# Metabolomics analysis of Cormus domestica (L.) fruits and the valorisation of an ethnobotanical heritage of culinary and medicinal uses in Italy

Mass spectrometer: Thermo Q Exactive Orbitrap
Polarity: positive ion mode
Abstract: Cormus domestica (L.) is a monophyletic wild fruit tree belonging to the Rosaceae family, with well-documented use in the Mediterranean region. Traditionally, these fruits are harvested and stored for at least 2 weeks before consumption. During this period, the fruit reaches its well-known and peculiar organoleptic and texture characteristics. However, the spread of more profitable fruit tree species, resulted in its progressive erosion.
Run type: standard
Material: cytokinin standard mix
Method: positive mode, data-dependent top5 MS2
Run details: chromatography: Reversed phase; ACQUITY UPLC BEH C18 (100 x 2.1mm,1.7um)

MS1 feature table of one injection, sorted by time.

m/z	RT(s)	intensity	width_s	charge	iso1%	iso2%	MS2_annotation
125.9861	551	4.2e6	6	1	4	-
299.1617	551	3.5e6	3	-	-	-
277.1797	551	2.5e6	3	-	-	-	C17H25O3+
173.9848	552	3.9e6	78	-	-	-
365.2773	555	5.6e6	4	1	21	-	C19H38N2O3 [M+Na]+
343.2954	555	4.3e6	4	-	-	-	Lauramidopropyl betaine, C19H38N2O3 [M+H]+
116.9858	557	5.2e7	5	-	-	-
267.1565	557	1.9e6	3	1	19	-
365.1360	561	1.7e7	4	1	23	2
163.0752	561	3.9e6	5	1	10	-
273.1460	561	3.8e6	4	1	19	-
381.2610	561	1.8e6	5	1	21	-
195.1017	562	3.4e6	3	-	-	-	C11H15O3+
379.2453	562	2.2e6	5	1	23	-
200.2008	562	1.8e6	3	-	-	-
161.0959	562	3.6e6	5	1	11	-
249.1849	563	2.0e7	3	1	16	-	C16H25O2+
289.1774	563	1.8e7	3	1	16	-
201.0884	563	4.1e6	3	1	13	-
242.2840	563	3.8e6	3	1	17	-	C16H36N+
159.1167	563	3.8e6	3	1	14	-
305.1509	563	2.3e6	3	1	21	-
255.1928	563	1.8e6	8	-	-	-
255.2429	565	1.6e6	3	-	-	-
301.1411	566	1.7e8	4	1	17	2
279.1593	566	5.9e7	4	1	17	-
149.0232	566	2.5e7	3	-	-	-
317.1149	566	6.3e6	4	1	17	-
579.2926	566	5.4e6	2	-	-	-	C32H44NaO8+
324.2167	566	3.9e6	2	-	-	-	C18H30NO4+
228.2684	566	3.2e6	3	-	-	-
338.2323	566	2.6e6	3	-	-	-
291.2294	567	7.6e6	3	1	17	-
269.2474	567	2.8e6	4	-	-	-
335.1252	569	1.1e7	3	1	21	-
313.1432	569	3.4e6	4	1	22	-
98.9840	569	2.0e6	4	-	-	-
289.1539	570	2.3e7	4	1	13	-
267.1719	570	1.7e7	4	1	14	-
326.2454	570	3.0e6	4	-	-	-
149.0121	570	6.1e7	15	-	-	-
116.9858	570	5.8e7	15	-	-	-
281.1723	570	1.0e7	4	1	15	-
259.1903	570	2.9e6	4	-	-	-
295.1669	570	1.6e6	3	-	-	-
301.1410	571	2.9e8	4	1	17	2
279.1593	571	9.8e7	4	1	17	1
149.0232	571	5.9e7	4	1	8	-
205.0859	571	2.1e7	3	1	12	-
579.2927	571	1.7e7	3	1	34	-	C32H44NaO8+
163.0388	571	1.6e7	4	1	9	-
181.0494	571	1.4e7	3	1	9	-
317.1148	571	8.7e6	4	1	16	7
324.2167	571	5.4e6	4	1	16	-	C18H30NO4+
338.2322	571	3.7e6	4	1	19	-
310.2351	571	2.4e6	4	-	-	-
363.1112	571	2.4e6	4	-	-	-
369.1283	571	2.3e6	3	-	-	-
273.1826	573	1.4e7	4	1	17	-
251.2005	573	6.0e6	4	1	17	-	Sclareolide, C16H26O2 [M+H]+
361.2219	575	2.8e6	4	1	20	-	Tributyl citrate, C18H32O7 [M+H]+
116.9858	576	5.4e7	5	-	-	-
383.2039	576	2.1e7	4	1	19	3
295.1669	576	1.3e7	3	1	18	-
293.1722	577	2.8e6	3	-	-	-
200.2007	577	2.7e6	3	-	-	-
222.1826	577	1.9e6	3	-	-	-
293.2086	578	3.6e6	4	1	17	-
285.2423	578	1.7e6	4	-	-	-
149.0120	580	6.6e7	10	-	-	-
287.1980	580	1.6e6	3	-	-	-
303.1695	582	2.1e6	4	-	-	-
149.0121	585	6.4e7	8	-	-	-
295.1882	585	5.7e7	3	1	16	-
315.1930	585	2.9e6	4	-	-	-
311.1618	585	2.3e6	2	-	-	-
273.2061	586	2.5e7	3	1	16	-	C15H29O4+
290.2326	586	5.1e6	3	-	-	-	C15H32NO4+
305.1310	586	4.0e6	4	1	12	-
291.1930	586	2.8e6	4	-	-	-
231.1590	586	2.8e6	3	-	-	-
269.2087	586	1.1e7	3	1	15	-
149.0231	586	5.8e6	11	-	-	-
283.1491	586	5.2e6	4	-	-	-	C12H28O3PS+
247.2266	586	1.7e6	3	-	-	-
284.3312	587	4.7e6	3	1	20	-	C19H42N+
116.9858	588	5.8e7	9	-	-	-
309.2038	588	5.0e7	4	1	16	-
199.1692	588	1.0e7	3	1	12	-	C12H23O2+
111.1168	588	5.6e6	3	-	-	-	C8H15+
142.9493	588	5.6e6	333	-	-	-
304.2482	588	5.0e6	3	-	-	-	C16H34NO4+
287.2217	588	2.8e6	2	-	-	-
313.2348	589	3.7e6	6	1	17	-
315.1566	590	2.2e6	4	-	-	-
357.2610	591	3.0e6	3	-	-	-
401.2871	591	2.7e6	2	-	-	-
269.2086	592	2.5e6	3	-	-	-
425.2145	593	2.5e7	4	1	22	-
403.2325	593	5.1e6	2	1	21	-
311.1262	595	3.4e6	5	-	-	-
353.2661	595	5.6e6	4	1	20	-
393.3085	595	3.0e6	3	-	-	-
371.3266	595	2.4e6	3	-	-	-
291.1930	595	2.1e6	3	-	-	-
402.3576	596	5.7e6	3	1	27	-	C23H48NO4+
360.3623	598	7.6e6	3	1	28	-	C25H46N [M]+
249.1827	601	1.6e6	3	-	-	-
319.2243	602	1.6e6	5	1	19	-
116.9858	603	6.1e7	13	-	-	-
283.2243	603	2.3e6	5	1	16	-
353.2661	605	4.5e6	3	1	21	-
307.2243	605	2.2e6	6	1	18	-
149.0121	606	7.5e7	19	-	-	-
321.2399	608	2.0e6	7	1	24	-
293.2086	608	1.9e6	3	-	-	-
312.3624	608	3.5e6	3	1	23	-	C21H46N+
116.9858	609	6.3e7	5	-	-	-
323.2555	612	5.1e6	3	1	19	-
283.2631	612	1.8e6	4	-	-	-
250.2140	613	4.4e6	3	-	-	-
228.2321	613	3.7e6	4	-	-	-	C14H30NO+
331.2244	614	2.1e6	7	1	19	-
388.3937	615	2.3e7	4	1	28	4
337.2347	615	2.0e6	4	-	-	-
116.9858	616	6.1e7	5	-	-	-
297.2400	616	4.3e6	5	1	16	-
384.1933	616	2.1e6	3	-	-	-
365.2661	616	1.0e7	6	1	20	-
293.2087	616	2.0e6	3	-	-	-
341.2661	617	8.9e6	4	1	18	-
429.3185	618	1.4e7	5	1	22	4
385.2922	618	1.3e7	4	1	20	-
468.3893	618	3.0e6	5	1	31	-
424.3630	618	2.5e6	4	1	24	-
380.3369	618	1.9e6	4	1	19	-
257.1898	618	1.7e6	4	-	-	-
116.9858	619	6.5e7	5	-	-	-
473.3446	619	8.1e6	6	1	26	-
517.3709	619	4.6e6	5	1	29	-
561.3970	619	3.3e6	5	1	28	-
512.4156	619	2.8e6	6	1	31	-
605.4231	619	1.9e6	6	1	35	-
556.4418	619	1.8e6	6	-	-	-
149.0121	620	7.7e7	16	-	-	-
329.2450	621	1.8e6	6	-	-	-
333.2399	622	1.4e7	8	1	21	-
313.1773	622	3.1e6	3	-	-	-
325.2348	622	1.9e6	3	-	-	-
367.2817	623	8.8e6	5	1	24	-
253.2136	623	4.9e6	3	-	-	-
425.2871	623	1.6e6	5	-	-	-
297.2400	624	1.4e7	3	1	17	-
275.2580	624	1.7e6	2	-	-	-
116.9858	625	6.4e7	6	-	-	-
335.2555	625	1.4e7	4	1	19	-
341.2661	625	6.9e6	3	1	19	-
315.2530	625	2.7e6	6	1	19	-	Dibutyl sebacate, C18H34O4 [M+H]+
149.0231	626	1.6e6	21	-	-	-
357.2035	627	4.2e6	3	1	21	-
361.2347	627	2.3e6	3	1	24	-
337.2348	628	1.6e7	6	1	19	-
311.2556	629	1.0e7	4	1	18	-
116.9858	630	6.6e7	10	-	-	-
355.2818	630	2.2e7	5	1	21	2
394.3526	630	3.6e6	5	1	22	-
377.3259	630	2.0e6	4	1	20	-
350.3263	630	1.6e6	5	-	-	-
151.0963	630	1.6e6	5	-	-	-
399.3080	631	2.4e7	6	1	23	3
443.3341	631	2.1e7	5	1	25	4
487.3603	631	1.2e7	6	1	30	-
531.3865	631	7.6e6	6	1	30	-
575.4126	631	5.0e6	6	1	39	-
438.3787	631	3.8e6	5	1	23	-
526.4311	631	3.5e6	6	1	32	-	C27H60NO8+
482.4049	631	3.3e6	6	1	26	-
619.4389	631	3.1e6	6	1	38	-
570.4573	631	2.3e6	6	1	33	-
663.4651	631	1.9e6	6	1	34	-
614.4836	631	1.7e6	6	1	34	-
337.2711	633	1.0e7	3	1	22	-
297.2788	633	2.7e6	2	-	-	-
87.0804	634	2.6e7	26	-	-	-	C5H11O+
351.2504	636	2.8e6	4	-	-	-
377.2660	636	2.5e6	3	-	-	-
282.2216	638	1.8e6	4	1	22	-
278.2454	639	7.8e6	2	-	-	-
256.2633	639	5.9e6	3	-	-	-	Palmitamide, C16H33NO [M+H]+
335.2555	640	1.1e7	3	1	21	-
325.2712	641	5.2e6	5	1	21	-
540.4469	641	1.9e6	6	1	29	-
633.4545	641	1.6e6	6	1	34	-
369.2974	642	1.3e7	5	1	23	3
413.3235	642	1.1e7	5	1	23	-
457.3497	642	9.0e6	6	1	25	-
501.3759	642	5.8e6	6	1	30	-
545.4021	642	3.7e6	6	1	29	-
589.4283	642	2.4e6	6	1	35	-
496.4205	642	1.8e6	6	1	28	-
116.9858	643	6.7e7	8	-	-	-
87.0804	643	3.6e7	10	-	-	-	C5H11O+
304.2611	644	1.0e7	3	-	-	-
356.2793	644	7.8e6	3	1	22	-
361.2348	644	7.5e6	3	1	21	-
282.2791	644	5.8e6	3	1	22	-
249.1848	644	5.1e6	3	-	-	-	C16H25O2+
384.3107	644	2.0e6	2	1	21	-
400.3052	644	1.6e6	2	-	-	-
347.2556	645	2.1e6	6	1	20	-
353.2662	645	1.9e7	3	1	21	-
87.0804	648	3.7e7	3	-	-	-	C5H11O+
249.1848	648	6.0e6	4	1	18	-	C16H25O2+
361.2347	648	5.6e6	3	1	23	-
466.5343	648	2.0e6	3	-	-	-
379.2818	649	2.1e7	3	1	22	-
406.3289	653	2.0e6	4	-	-	-
133.0345	655	3.0e7	158	-	-	-
494.5656	655	1.9e7	3	1	36	-	C34H72N+
116.9858	656	6.8e7	12	-	-	-
284.2947	656	2.4e6	2	-	-	-
149.0121	657	8.3e7	32	-	-	-
647.5696	657	1.1e7	2	1	42	-
413.3025	657	1.0e7	5	1	28	3
429.2763	657	1.8e6	5	1	26	-
508.5814	657	1.6e6	4	-	-	-
149.0121	660	8.1e7	7	-	-	-
90.9766	660	2.0e7	56	-	-	-
306.2766	660	2.5e6	3	-	-	-
803.5430	661	5.5e7	2	1	52	15
522.5970	661	5.0e7	3	1	40	8	C36H76N+
429.2398	661	1.3e7	4	1	27	-
422.3263	661	3.0e6	2	-	-	-
413.2663	662	4.4e8	3	1	26	4
391.2845	662	1.8e8	3	1	26	-
450.3575	662	2.9e7	3	1	31	5
149.0231	662	2.5e7	3	1	8	-
436.3419	662	2.1e7	3	1	29	-
481.2534	662	9.6e6	3	1	28	-
163.0388	662	9.0e6	3	-	-	-
464.3732	662	8.0e6	3	1	32	-
181.0493	662	7.9e6	3	-	-	-
279.1590	662	5.3e6	4	1	19	-
475.2362	662	4.8e6	3	1	27	-
79.0753	662	2.2e6	37	-	-	-
499.2029	662	2.1e6	3	-	-	-
121.0283	662	2.1e6	3	-	-	-
167.0336	662	1.8e6	3	-	-	-
549.2408	662	1.6e6	3	-	-	-
113.1322	662	1.6e6	3	-	-	-
393.2976	663	4.8e8	3	1	24	3
371.3158	663	1.2e8	3	1	25	3	Di(2-ethylhexyl) adipate, C22H42O4 [M+H]+
783.5743	663	4.5e7	3	1	53	15
763.6057	663	4.0e7	2	1	50	-	C44H84NaO8+
416.3732	663	1.6e7	3	1	26	-
388.3421	663	1.3e7	3	1	25	-	C22H46NO4+
461.2847	663	9.3e6	3	1	24	-
409.2712	663	8.2e6	4	1	22	8
455.2677	663	7.5e6	2	-	-	-
430.3887	663	4.8e6	3	-	-	-
259.1903	663	3.9e6	3	-	-	-
432.3681	663	2.3e6	3	-	-	-
129.0546	663	2.1e6	3	-	-	-
143.0702	663	1.6e6	2	-	-	-
116.9858	664	7.0e7	7	-	-	-
87.0804	664	4.4e7	17	-	-	-	C5H11O+
381.2974	664	1.3e7	3	1	22	-
536.6124	664	2.2e6	3	-	-	-
471.2715	666	3.0e7	3	1	29	5	C26H40NaO6+
449.2895	666	8.1e6	2	1	26	-	C26H41O6+
550.6283	668	2.7e7	3	1	44	8
116.9858	669	7.3e7	6	-	-	-
149.0230	670	2.2e6	6	-	-	-
87.0804	671	4.9e7	3	-	-	-	C5H11O+
324.3259	672	4.7e6	3	-	-	-
346.3078	672	3.5e6	3	-	-	-
90.9766	672	2.2e7	13	-	-	-
116.9858	674	7.3e7	5	-	-	-
149.0230	674	2.2e6	7	-	-	-
334.3078	675	1.9e6	3	-	-	-
312.3259	675	1.9e6	2	-	-	-
441.2974	676	3.1e7	8	1	30	4
419.3149	676	9.5e6	6	1	31	-	C26H43O4+
457.2711	676	1.7e6	8	1	29	-
478.3888	676	1.9e6	8	1	36	-
149.0121	678	9.0e7	7	-	-	-
579.4230	678	2.2e6	2	-	-	-
360.3236	679	2.0e7	3	1	24	-
338.3416	679	8.2e6	3	1	22	-	FA 22:1 amide, C22H43NO [M+H]+
116.9858	680	7.6e7	7	-	-	-
455.3129	681	3.5e6	6	1	31	-
149.0120	687	1.0e8	13	-	-	-
90.9766	687	2.5e7	7	-	-	-
449.3601	689	5.6e7	3	1	28	4
427.3780	689	6.1e6	2	1	30	-	C26H51O4+
465.3338	689	2.6e6	2	-	-	-
444.4045	689	1.9e6	2	-	-	-
374.3391	690	1.9e6	2	-	-	-
116.9858	691	8.3e7	7	-	-	-
87.0804	691	5.5e7	17	-	-	-	C5H11O+
469.3284	691	3.7e6	3	1	31	-
447.3442	691	3.1e6	6	1	31	-
394.3463	693	3.1e6	3	-	-	-
441.3335	695	2.5e6	3	-	-	-
149.0120	696	9.8e7	5	-	-	-
116.9858	699	8.2e7	7	-	-	-
90.9767	700	2.8e7	4	-	-	-
133.0345	701	5.1e7	43	-	-	-
87.0804	702	5.3e7	6	-	-	-	C5H11O+
90.9766	703	2.8e7	6	-	-	-
469.3285	703	1.8e6	3	-	-	-
610.1839	703	6.7e6	2	1	54	-
87.0804	707	5.5e7	11	-	-	-	C5H11O+
149.0120	708	1.1e8	10	-	-	-
116.9858	708	8.7e7	7	-	-	-
133.0345	708	5.8e7	7	-	-	-
116.9858	711	8.9e7	5	-	-	-
149.0120	712	1.0e8	5	-	-	-
90.9766	712	3.1e7	21	-	-	-
133.0344	713	5.9e7	5	-	-	-
149.0120	715	1.1e8	5	-	-	-
116.9858	717	9.1e7	4	-	-	-
133.0344	717	6.1e7	4	-	-	-
87.0804	718	5.1e7	10	-	-	-	C5H11O+
569.3817	720	1.7e8	4	1	36	7
547.3993	720	5.3e7	4	1	35	7
606.4725	720	8.0e6	4	1	42	-
637.3683	720	7.8e6	4	1	33	-
585.3549	720	5.7e6	4	1	31	-
592.4568	720	5.1e6	4	1	40	-
620.4883	720	2.7e6	4	1	43	-
631.3510	720	1.9e6	3	-	-	-
497.3962	722	2.8e7	4	1	34	6
492.4409	722	2.4e6	3	-	-	-
685.4352	722	8.0e6	3	1	45	-
513.3702	722	3.8e6	3	1	34	-
722.5269	722	3.6e6	3	1	54	-
663.4528	722	2.7e6	3	-	-	-
116.9858	724	9.0e7	10	-	-	-
133.0345	726	6.5e7	10	-	-	-
116.9858	730	1.0e8	6	-	-	-
87.0804	730	5.4e7	18	-	-	-	C5H11O+
133.0344	737	7.3e7	11	-	-	-
205.0681	740	4.5e6	277	-	-	-
203.0525	745	4.3e7	191	-	-	-
217.1044	745	2.2e6	167	-	-	-
116.9858	746	1.0e8	15	-	-	-
133.0344	746	7.8e7	9	-	-	-
173.0782	746	2.6e6	131	-	-	-
87.0804	748	5.2e7	14	-	-	-	C5H11O+
149.0230	748	1.9e6	21	-	-	-
90.9766	750	3.4e7	28	-	-	-
116.9858	751	9.9e7	7	-	-	-
133.0344	755	8.5e7	7	-	-	-
87.0804	756	5.4e7	10	-	-	-	C5H11O+
430.9135	756	3.6e6	110	-	-	-
424.8964	757	2.7e6	105	-	-	-
362.9260	758	4.3e6	116	1	8	-
149.0120	759	1.2e8	56	-	-	-
553.4588	759	5.1e7	3	1	38	7
569.4326	759	1.1e7	3	1	39	7
548.5033	759	4.8e6	3	1	42	-	C35H66NO3+
576.5347	759	3.2e6	3	1	46	-
475.4139	759	1.6e6	3	-	-	-
294.9388	759	4.4e6	110	-	-	-
281.0482	759	3.3e6	128	-	-	-
116.9858	760	1.0e8	6	-	-	-
133.0344	760	8.6e7	6	-	-	-
102.1276	761	1.8e7	154	-	-	-	C6H16N+
88.1120	761	1.4e7	151	-	-	-
116.1433	761	3.6e6	147	-	-	-
74.0964	762	2.4e7	154	-	-	-
90.9765	762	3.4e7	22	-	-	-
133.0344	763	8.5e7	3	-	-	-
226.9513	763	2.9e7	117	-	-	-
158.9639	763	1.4e7	117	-	-	-
288.9218	763	8.4e6	114	-	-	-
356.9091	763	3.4e6	100	-	-	-
498.9008	763	2.2e6	103	-	-	-
129.0300	764	2.1e6	93	-	-	-
492.8838	764	1.7e6	87	-	-	-
168.9956	764	1.6e6	90	-	-	-
133.0344	765	8.7e7	4	-	-	-
199.1303	765	1.1e7	83	-	-	-
116.9858	766	1.0e8	4	-	-	-
185.1146	766	5.2e6	124	-	-	-
157.0834	766	5.0e6	129	-	-	-
149.0229	771	1.7e6	5	-	-	-
185.0419	773	5.4e6	221	-	-	-
204.0558	773	2.9e6	163	-	-	-
133.0344	776	9.3e7	9	-	-	-
116.9858	776	1.3e8	9	-	-	-
133.0344	779	1.1e8	3	-	-	-
84.9596	779	3.1e7	49	-	-	-
314.8851	779	2.3e6	106	-	-	-
151.0449	780	5.3e6	84	1	14	-
184.9732	780	4.6e6	108	-	-	-
312.8883	780	4.0e6	108	-	-	-
137.0657	780	3.2e6	84	-	-	-
201.1095	780	3.1e6	107	-	-	-
